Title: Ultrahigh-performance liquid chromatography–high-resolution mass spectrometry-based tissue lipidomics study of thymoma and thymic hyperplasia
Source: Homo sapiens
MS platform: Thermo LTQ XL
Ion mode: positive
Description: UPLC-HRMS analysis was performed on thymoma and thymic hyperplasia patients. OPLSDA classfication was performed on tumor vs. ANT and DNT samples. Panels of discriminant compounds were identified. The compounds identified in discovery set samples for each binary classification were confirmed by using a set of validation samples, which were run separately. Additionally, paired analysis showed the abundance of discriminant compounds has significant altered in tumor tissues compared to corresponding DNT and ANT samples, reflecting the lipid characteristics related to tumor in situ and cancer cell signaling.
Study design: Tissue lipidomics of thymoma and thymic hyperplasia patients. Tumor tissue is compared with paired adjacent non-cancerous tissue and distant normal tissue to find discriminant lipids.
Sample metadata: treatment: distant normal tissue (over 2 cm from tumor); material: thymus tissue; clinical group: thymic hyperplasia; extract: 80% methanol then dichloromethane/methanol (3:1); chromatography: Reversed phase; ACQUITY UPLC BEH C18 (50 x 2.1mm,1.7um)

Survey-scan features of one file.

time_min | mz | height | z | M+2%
10.30 | 735.583 | 3.2e3 | - | -
10.32 | 200.140 | 6.2e3 | - | -
10.32 | 339.334 | 2.9e3 | - | -
10.34 | 273.254 | 1.3e4 | 1 | -
10.34 | 198.274 | 8.4e3 | - | -
10.34 | 696.650 | 3.0e3 | - | -
10.34 | 430.421 | 3.0e3 | - | -
10.34 | 151.096 | 2.8e3 | - | -
10.35 | 631.468 | 8.3e3 | 1 | -
10.35 | 774.625 | 4.6e3 | - | -
10.35 | 146.081 | 2.7e3 | - | -
10.37 | 772.620 | 3.5e4 | - | -
10.37 | 696.576 | 5.5e3 | - | -
10.37 | 724.607 | 5.2e3 | - | -
10.37 | 212.149 | 4.0e3 | - | -
10.37 | 302.305 | 2.9e3 | - | -
10.37 | 436.349 | 2.8e3 | - | -
10.39 | 615.495 | 1.3e4 | 1 | -
10.39 | 764.637 | 4.2e3 | 1 | -
10.42 | 158.118 | 3.0e3 | - | -
10.42 | 161.071 | 2.8e3 | - | -
10.46 | 384.336 | 1.4e4 | 1 | -
10.46 | 200.137 | 5.4e3 | - | -
10.46 | 194.117 | 5.2e3 | - | -
10.48 | 657.484 | 7.3e3 | - | -
10.48 | 429.434 | 6.0e3 | - | -
10.48 | 610.556 | 3.1e3 | - | -
10.49 | 429.393 | 1.2e4 | - | -
10.51 | 100.112 | 6.1e3 | - | -
10.51 | 272.938 | 2.9e3 | - | -
10.51 | 780.634 | 2.9e3 | - | -
10.53 | 658.487 | 2.9e3 | - | -
10.55 | 429.432 | 4.9e3 | - | -
10.56 | 641.510 | 8.2e3 | 1 | -
10.56 | 131.118 | 3.4e3 | - | -
10.56 | 229.200 | 2.7e3 | - | -
10.58 | 774.631 | 3.5e3 | - | -
10.58 | 299.306 | 3.3e3 | - | -
10.58 | 966.213 | 3.3e3 | - | -
10.60 | 754.574 | 1.6e4 | 1 | -
10.60 | 429.391 | 1.2e4 | - | -
10.60 | 731.566 | 6.5e3 | - | -
10.60 | 728.529 | 5.7e3 | - | -
10.62 | 750.539 | 8.4e3 | 1 | -
10.62 | 385.362 | 2.8e3 | - | -
10.62 | 738.623 | 2.7e3 | - | -
10.63 | 568.555 | 3.6e3 | - | -
10.63 | 844.525 | 2.8e3 | - | -
10.65 | 273.494 | 3.4e3 | - | -
10.65 | 780.590 | 3.2e3 | 1 | -
10.65 | 729.538 | 2.9e3 | - | -
10.67 | 611.607 | 9.1e3 | 1 | -
10.68 | 800.547 | 3.8e3 | - | -
10.68 | 548.538 | 3.3e3 | - | -
10.68 | 728.515 | 3.1e3 | - | -
10.70 | 384.338 | 1.5e4 | - | -
10.70 | 767.686 | 1.2e4 | - | -
10.70 | 703.566 | 7.0e3 | - | -
10.70 | 728.536 | 5.8e3 | - | -
10.70 | 429.383 | 5.1e3 | - | -
10.70 | 572.441 | 5.1e3 | - | -
10.70 | 430.398 | 3.7e3 | - | -
10.70 | 333.335 | 3.0e3 | - | -
10.70 | 160.181 | 3.0e3 | - | -
10.70 | 232.050 | 2.8e3 | - | -
10.72 | 429.418 | 1.3e4 | - | -
10.72 | 728.590 | 5.9e3 | - | -
10.74 | 384.328 | 6.0e3 | - | -
10.74 | 384.370 | 5.8e3 | - | -
10.74 | 754.586 | 3.6e3 | - | -
10.74 | 128.070 | 2.9e3 | - | -
10.74 | 198.274 | 2.8e3 | - | -
10.74 | 384.391 | 2.8e3 | - | -
10.75 | 731.579 | 4.1e3 | - | -
10.75 | 161.107 | 2.7e3 | - | -
10.77 | 629.553 | 3.0e3 | - | -
10.79 | 675.674 | 4.6e3 | 1 | -
10.79 | 762.570 | 2.7e3 | - | -
10.79 | 618.363 | 2.7e3 | - | -
10.81 | 966.192 | 3.1e3 | - | -
10.82 | 384.365 | 6.0e3 | - | -
10.82 | 600.518 | 4.9e3 | 1 | -
10.84 | 796.583 | 2.0e4 | 1 | 16
10.84 | 628.549 | 6.6e3 | - | -
10.84 | 338.333 | 6.0e3 | - | -
10.84 | 758.605 | 3.9e3 | - | -
10.86 | 428.384 | 4.0e3 | - | -
10.86 | 355.368 | 2.8e3 | - | -
10.87 | 788.685 | 5.2e3 | 1 | -
10.87 | 788.543 | 4.6e3 | 1 | -
10.87 | 429.438 | 3.0e3 | - | -
10.89 | 198.272 | 9.3e3 | - | -
10.91 | 385.337 | 4.7e3 | - | -
10.91 | 792.627 | 3.5e3 | - | -
10.91 | 966.200 | 3.4e3 | - | -
10.92 | 788.649 | 1.6e4 | 1 | 14
10.92 | 788.585 | 1.4e4 | 1 | -
10.92 | 788.551 | 6.0e3 | 1 | -
10.92 | 788.696 | 5.7e3 | - | -
10.92 | 772.631 | 4.9e3 | - | -
